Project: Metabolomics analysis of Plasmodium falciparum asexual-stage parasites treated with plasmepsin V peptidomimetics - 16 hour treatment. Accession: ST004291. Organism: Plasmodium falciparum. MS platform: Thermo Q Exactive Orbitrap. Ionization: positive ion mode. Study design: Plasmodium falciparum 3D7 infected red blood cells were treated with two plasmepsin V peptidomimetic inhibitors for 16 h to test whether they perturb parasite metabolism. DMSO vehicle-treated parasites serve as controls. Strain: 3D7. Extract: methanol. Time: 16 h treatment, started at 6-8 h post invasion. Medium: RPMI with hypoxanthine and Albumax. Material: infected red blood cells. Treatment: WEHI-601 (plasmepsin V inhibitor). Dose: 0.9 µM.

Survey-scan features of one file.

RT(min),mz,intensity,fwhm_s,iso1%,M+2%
3.54,234.077,5.2e5,18,9,-
3.59,878.488,7.1e5,15,-,-
3.59,882.518,3.7e5,13,-,-
3.60,880.504,6.6e5,12,61,-
3.62,836.540,5.2e6,12,51,-
3.62,856.505,1.6e6,14,51,-
3.62,810.525,1.4e6,12,56,-
3.62,858.522,1.4e6,14,61,-
3.62,766.553,7.1e5,6,-,-
3.62,904.588,6.6e5,12,64,26
3.62,862.553,4.6e5,13,-,-
3.62,794.586,3.5e5,9,-,-
3.62,909.544,3.4e5,12,53,-
3.63,812.542,1.3e7,13,49,19
3.63,834.524,4.8e6,12,49,-
3.63,838.555,2.9e6,12,44,-
3.63,840.571,1.7e6,13,45,18
3.63,860.537,7.8e5,12,43,-
3.63,90.282,7.1e5,13,-,-
3.63,690.505,5.7e5,12,41,-
3.63,692.520,5.5e5,12,48,15
3.63,764.538,3.9e5,6,-,-
3.63,90.394,3.6e5,12,-,-
3.65,832.507,6.1e5,14,59,-
3.65,714.505,4.5e5,10,38,-
3.65,879.491,3.7e5,15,-,-
3.65,786.523,3.4e5,11,-,-
3.66,790.556,2.1e6,12,48,-
3.66,762.522,4.1e5,13,46,-
3.68,788.540,1.2e6,12,43,-
3.68,577.516,3.8e5,13,34,-
3.69,784.510,5.2e5,11,-,-
3.69,808.509,3.5e5,17,-,-
3.71,638.570,1.4e6,8,38,-
3.71,660.555,7.6e5,9,52,-
3.71,634.539,7.2e5,9,56,-
3.71,610.539,6.5e5,8,42,-
3.71,751.545,5.8e5,25,-,-
3.72,646.613,1.5e6,11,40,-
3.72,612.555,1.5e6,9,47,12
3.72,636.555,1.0e6,8,46,-
3.72,640.585,7.7e5,7,41,-
3.72,774.538,6.2e5,10,45,-
3.72,662.570,5.6e5,8,49,21
3.72,754.574,4.3e5,17,-,-
3.72,658.540,4.2e5,7,32,-
3.72,663.452,3.7e5,11,-,-
3.72,681.478,3.3e5,7,-,-
3.74,648.628,3.1e6,11,43,17
3.74,538.520,5.2e5,9,54,-
3.75,950.799,9.6e5,11,70,-
3.75,620.596,3.9e5,11,-,-
3.75,630.618,3.7e5,9,-,-
3.75,453.845,3.4e5,5,-,-
3.77,778.575,9.4e5,22,-,-
3.77,767.534,6.9e5,25,-,-
3.77,680.472,4.8e5,5,-,-
3.77,87.624,4.2e5,5,-,-
3.77,933.775,3.8e5,10,-,-
3.77,87.511,3.8e5,5,-,-
3.77,87.287,3.5e5,5,-,-
3.77,797.625,3.4e5,15,-,-
3.78,832.582,9.5e5,18,47,-
3.78,828.549,3.7e5,11,69,-
3.80,806.567,6.8e6,19,52,-
3.80,812.611,4.1e6,16,33,-
3.80,764.520,1.2e6,24,-,-
3.80,748.522,6.0e5,16,45,-
3.80,87.063,6.0e5,7,-,-
3.80,725.530,5.4e5,13,-,-
3.80,830.564,5.4e5,13,44,-
3.80,90.066,4.9e5,7,-,-
3.80,798.600,3.4e5,13,-,-
3.81,788.612,1.2e7,22,45,-
3.81,810.598,9.6e6,19,52,-
3.81,808.582,7.3e6,18,44,-
3.81,834.598,2.4e6,16,53,-
3.81,740.519,2.1e6,32,-,-
3.81,836.612,1.6e6,15,47,-
3.81,766.531,1.5e6,17,-,-
3.81,750.541,1.4e6,20,-,-
3.81,804.549,1.2e6,27,55,-
3.81,776.554,1.1e6,19,45,-
3.81,87.400,1.1e6,15,-,-
3.81,772.576,9.5e5,23,-,-
3.81,768.592,7.6e5,16,-,-
3.81,87.624,5.8e5,6,-,-
3.81,779.577,5.0e5,12,-,-
3.81,730.578,4.0e5,12,-,-
3.81,89.842,4.0e5,12,-,-
3.81,760.725,3.6e5,4,-,-
3.83,782.567,2.4e7,22,49,-
3.83,786.598,1.9e7,22,46,-
3.83,752.557,2.7e6,25,48,16
3.83,774.597,1.4e6,28,49,-
3.83,86.952,1.4e6,22,-,-
3.83,746.565,1.3e6,28,42,-
3.83,757.555,1.2e6,25,-,-
3.83,716.517,8.3e5,32,-,-
3.83,795.604,4.7e5,14,-,-
3.83,87.287,4.5e5,7,-,-
3.83,770.603,3.9e5,15,39,-
3.83,336.290,3.3e5,6,-,-
3.84,760.582,5.0e7,27,45,15
3.84,758.567,4.1e7,27,47,-
3.84,784.582,1.9e7,22,47,-
3.84,780.547,4.5e6,29,49,-
3.84,735.571,4.1e6,30,26,-
3.84,87.176,9.2e5,18,-,-
3.84,796.616,7.1e5,24,-,-
3.84,765.523,7.1e5,16,-,-
3.84,87.063,6.6e5,7,-,-
3.84,720.546,5.4e5,28,-,-
3.84,707.539,5.4e5,6,-,-
3.84,838.626,4.9e5,15,26,-
3.84,728.558,4.3e5,18,-,-
3.84,89.618,3.8e5,8,-,-
3.86,718.534,2.0e6,29,-,-
3.86,768.547,1.5e6,24,44,-
3.86,741.523,1.1e6,24,75,-
3.86,738.504,6.2e5,23,-,-
3.86,87.511,5.2e5,15,-,-
3.86,645.806,3.2e5,6,-,-
3.88,756.551,2.8e6,25,-,-
3.88,794.612,8.8e5,9,-,-
3.88,814.623,4.8e5,17,-,-
3.88,792.581,4.2e5,15,-,-
3.89,732.552,3.5e6,28,-,-
3.89,724.525,1.0e6,28,-,-
3.89,744.591,7.3e5,34,-,-
3.89,764.599,3.9e5,11,-,-
3.91,734.568,9.1e6,29,-,-
3.91,748.581,5.2e5,14,-,-
3.91,90.409,4.0e5,6,-,-
3.92,706.536,1.0e6,26,-,-
3.92,719.537,9.4e5,24,-,-
3.92,744.549,8.4e5,28,47,-
3.92,746.611,6.0e5,17,62,-
3.92,717.524,4.2e5,5,-,-
3.92,632.494,4.0e5,5,-,-
3.94,733.556,1.6e6,28,-,-
3.94,773.586,5.6e5,14,-,-
3.94,89.618,3.4e5,7,-,-
3.95,814.687,3.9e6,55,-,-
3.95,700.328,5.1e5,7,-,-
3.95,770.561,4.5e5,31,-,-
3.95,841.713,3.8e5,61,-,-
3.97,766.526,1.1e6,21,-,-
3.97,636.802,4.1e5,18,-,-
3.97,610.086,3.5e5,10,-,-
3.98,654.012,8.2e5,10,-,-
3.98,645.705,6.3e5,6,-,-
3.98,720.008,3.8e5,11,-,-
4.00,661.195,6.9e5,4,-,-
4.00,676.542,6.8e5,21,-,-
4.00,653.912,6.7e5,12,-,-
4.00,87.624,4.6e5,6,-,-
4.00,623.296,4.4e5,15,-,-
4.00,360.289,4.2e5,17,-,-
4.01,267.172,1.3e6,18,-,-
4.01,632.400,8.2e5,6,-,-
4.01,671.722,7.1e5,9,-,-
4.01,645.306,7.0e5,6,-,-
4.01,702.552,6.1e5,13,-,-
4.01,689.333,5.7e5,6,-,-
4.01,632.202,5.2e5,15,-,-
4.01,705.109,4.9e5,8,-,-
4.01,654.312,4.3e5,27,-,-
4.01,705.220,3.8e5,6,-,-
4.01,822.556,3.5e5,31,-,-
4.01,631.899,3.3e5,8,-,-
4.03,667.421,9.0e5,14,-,-
4.03,667.523,8.0e5,6,-,-
4.03,695.549,6.2e5,8,-,-
4.03,684.930,6.2e5,14,134,-
4.03,685.652,6.1e5,16,-,-
4.03,339.345,6.1e5,44,-,-
4.03,656.308,5.3e5,9,-,-
4.03,651.300,4.9e5,7,-,-
4.03,824.263,4.6e5,9,-,-
4.03,734.460,4.5e5,13,-,-
4.04,811.668,2.0e6,47,40,-
4.04,680.428,8.4e5,6,31,-
4.04,649.808,7.2e5,14,-,-
4.04,658.615,6.2e5,13,-,-
4.04,662.817,6.1e5,8,-,-
4.04,641.403,5.6e5,13,-,-
4.04,685.766,5.5e5,11,-,-
4.04,645.607,5.2e5,7,-,-
4.04,730.588,4.9e5,12,-,-
4.04,672.020,4.6e5,7,-,-
4.04,628.398,4.2e5,6,-,-
4.04,680.873,4.1e5,14,-,-
4.04,700.662,3.8e5,10,-,-
4.04,641.627,3.7e5,10,-,-
4.04,675.425,3.5e5,8,-,-
4.06,640.806,9.2e5,6,71,-
4.06,636.401,9.0e5,18,-,-
4.06,649.910,9.0e5,8,-,-
4.06,785.652,8.9e5,50,-,-
4.06,645.207,7.5e5,19,-,-
4.06,667.622,6.5e5,13,-,-
4.06,680.649,5.8e5,9,-,-
4.06,672.123,5.6e5,8,-,-
4.06,654.412,4.6e5,6,-,-
4.06,835.143,4.6e5,4,-,-
4.06,627.697,4.5e5,21,71,-
4.06,690.435,4.4e5,14,-,-
4.06,739.350,4.3e5,3,-,-
4.06,820.540,4.0e5,6,-,-
4.06,710.113,3.7e5,11,-,-
4.06,336.289,3.6e5,12,-,-
4.06,648.226,3.6e5,18,-,-
4.06,663.217,3.6e5,16,-,-
4.06,719.894,3.2e5,9,-,-
4.07,663.118,6.2e5,15,-,-
4.07,700.216,5.3e5,10,106,-
4.07,632.100,5.3e5,17,-,-
4.07,666.198,5.3e5,9,-,-
4.07,670.979,5.1e5,15,-,-
4.07,725.121,4.7e5,7,-,-
4.07,704.998,4.6e5,7,88,-
4.07,627.997,4.5e5,7,-,-
4.07,773.817,4.4e5,12,-,-
4.07,774.732,4.0e5,6,-,-
4.07,720.451,4.0e5,4,-,-
4.07,695.769,3.4e5,10,-,-
4.07,710.002,3.3e5,8,-,-
4.07,799.667,3.3e5,43,-,-
4.07,695.212,3.3e5,6,-,-
4.09,645.407,9.2e5,5,-,-
4.09,729.589,9.1e5,16,-,-
4.09,636.500,8.2e5,9,-,-
4.09,641.105,7.3e5,7,-,-
4.09,671.823,6.6e5,17,-,-
4.09,676.128,5.2e5,8,-,-
4.09,646.519,4.8e5,8,-,-
4.09,729.680,4.8e5,4,-,-
4.09,672.421,4.0e5,6,-,-
4.09,646.295,3.7e5,5,-,-
4.09,652.505,3.6e5,13,-,-
4.09,752.720,3.5e5,6,-,-
4.10,649.708,9.7e5,8,-,-
4.10,680.763,9.2e5,8,-,-
4.10,640.905,8.2e5,15,-,-
4.10,702.556,7.6e5,25,-,-
4.10,695.437,7.5e5,8,-,-
4.10,667.221,7.3e5,17,-,-
4.10,666.088,6.6e5,12,-,-
4.10,680.927,6.2e5,4,42,-
4.10,665.976,5.9e5,5,-,-
4.10,690.555,5.8e5,18,-,-
4.10,658.415,5.7e5,11,115,-
4.10,685.030,5.6e5,18,-,-
4.10,675.757,5.2e5,12,-,-
4.10,680.329,5.0e5,18,-,-
4.10,744.243,4.9e5,12,-,-
4.10,640.495,4.8e5,11,-,-
4.10,670.755,4.6e5,8,-,-
4.10,656.190,4.4e5,15,-,-
4.12,675.542,1.3e6,24,62,-
4.12,648.318,6.8e5,5,-,-
4.12,676.224,6.6e5,13,-,-
4.12,690.322,5.3e5,16,87,-
4.12,631.999,4.8e5,6,-,-
4.12,641.205,4.7e5,15,-,-
4.12,658.716,4.7e5,17,-,-
4.12,749.581,4.6e5,12,-,-
4.12,671.525,4.4e5,17,-,-
4.12,632.300,4.1e5,23,-,-
4.12,715.004,3.6e5,7,-,-
4.12,744.355,3.4e5,13,-,-
4.13,658.314,8.5e5,6,-,-
4.13,654.213,6.9e5,14,-,-
4.13,744.466,4.6e5,11,-,-
4.13,627.597,4.4e5,16,-,-
4.13,711.428,3.7e5,11,-,-
4.13,648.500,3.5e5,8,-,-
4.15,703.573,8.1e6,39,45,16
4.15,654.113,1.1e6,8,-,-
4.15,667.321,1.0e6,4,-,-
4.15,663.018,8.9e5,9,-,-
4.15,689.557,8.2e5,25,-,-
4.15,662.917,7.1e5,15,59,-
4.15,685.539,6.2e5,15,72,-
4.15,695.324,5.6e5,14,-,-
4.15,627.897,5.2e5,11,-,-
4.15,623.192,4.8e5,21,-,-
4.15,685.131,4.7e5,17,-,-
4.15,208.097,4.2e5,21,-,-
4.15,648.410,4.1e5,25,-,-
4.15,675.643,4.0e5,9,-,-
4.15,645.708,3.9e5,6,-,-
4.15,739.796,3.4e5,6,-,-
4.15,698.036,3.3e5,10,-,-
4.15,656.512,3.3e5,6,-,-
4.15,693.635,3.3e5,13,-,-
4.15,651.187,3.3e5,6,-,-
4.17,813.683,7.3e6,56,-,-
4.17,338.341,2.0e6,61,-,-
4.17,731.605,1.2e6,43,39,-
4.17,636.305,9.4e5,6,-,-
4.17,649.715,8.3e5,4,-,-
4.17,656.414,8.2e5,7,-,-
4.17,698.237,8.2e5,5,-,-
4.17,645.506,7.2e5,6,-,-
4.17,658.514,6.8e5,15,-,-
4.17,700.440,6.0e5,16,-,-
4.17,641.005,5.7e5,16,-,-
4.17,632.491,5.7e5,16,-,-
4.17,817.706,5.5e5,113,-,-
4.17,651.411,5.1e5,5,-,-
4.17,671.622,4.9e5,16,-,-
4.17,652.412,4.7e5,17,-,-
4.17,676.326,4.7e5,15,-,-
4.17,702.640,4.2e5,6,-,-
4.17,661.418,4.1e5,8,-,-
4.17,90.409,4.0e5,47,-,-
4.17,759.140,3.7e5,4,-,-
4.17,663.315,3.4e5,10,-,-
4.18,701.558,1.3e6,28,-,-
4.18,645.308,8.9e5,6,-,-
4.18,649.621,6.0e5,16,-,-
4.18,710.421,5.1e5,24,-,-
4.18,689.232,4.7e5,4,-,-
4.18,684.830,4.0e5,13,-,-
4.18,690.881,3.4e5,6,-,-
4.20,623.395,5.2e5,17,51,-
4.20,730.589,4.8e5,12,-,-
4.20,649.511,4.4e5,17,-,-
4.20,660.972,4.2e5,17,-,-
4.20,640.224,3.5e5,6,-,-
4.20,620.392,3.4e5,14,-,-
4.20,618.892,3.3e5,11,-,-
4.21,698.138,4.8e5,17,-,-
4.21,640.402,4.4e5,16,-,-
4.23,652.592,4.8e5,15,-,-
4.23,640.314,4.6e5,3,-,-
4.23,658.817,3.9e5,5,-,-
4.23,693.936,3.9e5,10,-,-
4.23,680.627,3.7e5,6,-,-
4.23,715.004,3.6e5,6,-,-
4.24,329.149,4.6e5,15,-,-
4.24,672.513,4.0e5,4,-,-
4.24,644.409,3.8e5,11,-,-
4.24,702.739,3.6e5,7,-,-
4.24,628.396,3.3e5,7,-,-
4.26,787.667,1.6e6,65,-,-
4.26,801.683,3.9e5,57,-,-
4.26,650.010,3.7e5,6,-,-
4.27,229.141,1.3e6,15,12,-
4.27,726.557,5.9e5,43,-,-
4.27,813.619,4.4e5,22,-,-
4.27,627.797,3.4e5,7,-,-
4.29,207.159,1.1e7,14,-,-
4.29,652.322,3.6e5,13,-,-
4.30,636.701,4.3e5,6,-,-
4.32,224.185,6.4e6,14,11,-
4.32,552.402,5.5e5,21,35,-
4.32,151.096,5.3e5,16,-,-
4.34,428.373,3.6e6,19,35,-
4.34,208.162,1.4e6,13,-,-
4.34,424.342,7.8e5,16,40,-
4.34,480.213,3.3e5,9,-,-
4.35,426.357,3.9e6,18,29,-
4.35,725.557,1.0e6,39,-,-
4.35,544.338,7.7e5,14,-,-
4.35,788.672,5.5e5,52,41,-
4.37,522.355,2.2e6,16,30,-
4.37,194.081,6.5e5,13,-,-
4.37,414.357,5.3e5,19,-,-
4.38,524.371,5.7e6,19,31,-
4.38,546.353,1.3e6,18,30,-
4.38,401.344,1.2e6,18,17,-
4.38,466.329,5.8e5,17,-,-
4.40,520.339,1.1e6,15,33,-
4.40,254.102,5.5e5,11,-,-
4.40,809.650,3.5e5,33,-,-
4.43,496.339,6.0e6,15,32,-
4.43,400.341,4.2e6,18,-,-
4.43,510.355,4.8e5,16,-,-
4.43,526.377,4.3e5,18,-,-
4.44,480.344,6.0e5,16,-,-
4.46,518.322,1.2e6,15,29,-
4.46,482.360,3.4e5,12,-,-
4.46,482.323,3.2e5,11,-,-
4.47,315.134,7.1e5,10,23,-
4.49,333.144,3.8e5,9,-,-
4.51,240.086,4.6e5,6,-,-
4.57,768.540,4.8e5,10,-,-
4.61,815.697,3.7e6,131,46,-
4.61,835.666,1.2e6,32,45,-
4.63,340.259,2.4e7,6,42,-
4.63,679.510,7.0e6,6,41,10
4.63,351.250,5.0e6,6,34,-
4.63,242.102,2.5e6,6,13,-
4.63,701.492,1.9e6,6,42,10
4.63,696.536,1.0e6,5,41,7
4.63,837.680,7.8e5,25,49,-
4.63,256.117,7.3e5,5,-,-
